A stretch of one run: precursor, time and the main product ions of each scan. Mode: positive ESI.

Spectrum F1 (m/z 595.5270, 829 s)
m/z	Int. [%]
141.0747	8
166.1365	10
189.1567	7
355.0701	8
592.4850	7
592.5544	8
593.5085	7
595.5284	100

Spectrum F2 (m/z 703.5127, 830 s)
m/z	Int. [%]
146.1147	3
461.2517	4
479.2580	7
480.2615	5
591.3859	20
592.3898	9
699.5704	12
700.5796	13
701.5809	8
703.5117	100

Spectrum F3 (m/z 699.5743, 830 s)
m/z	Int. [%]
177.0889	17
459.3854	7
460.3968	18
479.2592	10
480.2701	8
591.3859	41
592.3828	8
696.6082	19
697.6111	16
699.5723	100

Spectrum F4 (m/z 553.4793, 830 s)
m/z	Int. [%]
119.0858	13
171.1145	11
183.1164	12
205.1589	10
472.3718	11
532.4998	10
550.6287	39
551.4214	19
551.6310	19
553.4785	100

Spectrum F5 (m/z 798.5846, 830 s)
m/z	Int. [%]
122.0949	15
686.4551	10
687.4562	7
713.6086	6
740.6612	6
795.5827	10
795.6703	10
796.5936	9
796.7352	9
798.5870	100

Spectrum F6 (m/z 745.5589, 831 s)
m/z	Int. [%]
236.1535	19
237.1500	11
489.3942	15
489.4800	7
490.3832	10
633.4256	13
741.6377	57
742.6348	27
743.5901	33
745.5577	100

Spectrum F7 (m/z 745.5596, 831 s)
m/z	Int. [%]
236.1503	12
489.3965	26
521.3197	9
633.4130	9
633.4495	8
709.3851	10
741.6440	45
742.6366	34
743.5916	21
745.5561	100

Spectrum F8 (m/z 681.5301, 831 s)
m/z	Int. [%]
133.0885	15
144.1024	14
181.0531	15
253.0702	19
309.1357	16
327.1427	19
460.3985	23
461.4050	13
474.4116	42
681.5260	100

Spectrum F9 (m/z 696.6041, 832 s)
m/z	Int. [%]
181.0484	67
253.0731	54
327.1350	63
402.3037	55
439.2743	57
458.3828	61
459.3798	54
460.3971	58
488.4339	53
694.6088	100

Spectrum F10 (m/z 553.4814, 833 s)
m/z	Int. [%]
109.1012	5
171.1138	7
283.2115	5
298.3479	6
537.4329	6
550.6296	72
551.2574	6
551.3465	5
551.6312	28
553.4780	100

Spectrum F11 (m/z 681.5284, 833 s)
m/z	Int. [%]
163.0768	13
179.0714	8
181.0814	10
209.0794	12
235.0599	15
253.0666	9
309.1295	14
460.3998	17
474.4100	33
681.5281	100

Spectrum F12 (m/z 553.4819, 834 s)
m/z	Int. [%]
205.1541	7
369.8910	5
373.2838	5
433.1125	5
472.3643	6
550.4083	7
550.6279	70
551.4353	6
551.6292	38
553.4787	100

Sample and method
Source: Cyanobacteria
Mass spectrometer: maXis
Preparation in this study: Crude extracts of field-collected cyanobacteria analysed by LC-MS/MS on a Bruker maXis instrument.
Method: maXis LC-MS/MS
Material: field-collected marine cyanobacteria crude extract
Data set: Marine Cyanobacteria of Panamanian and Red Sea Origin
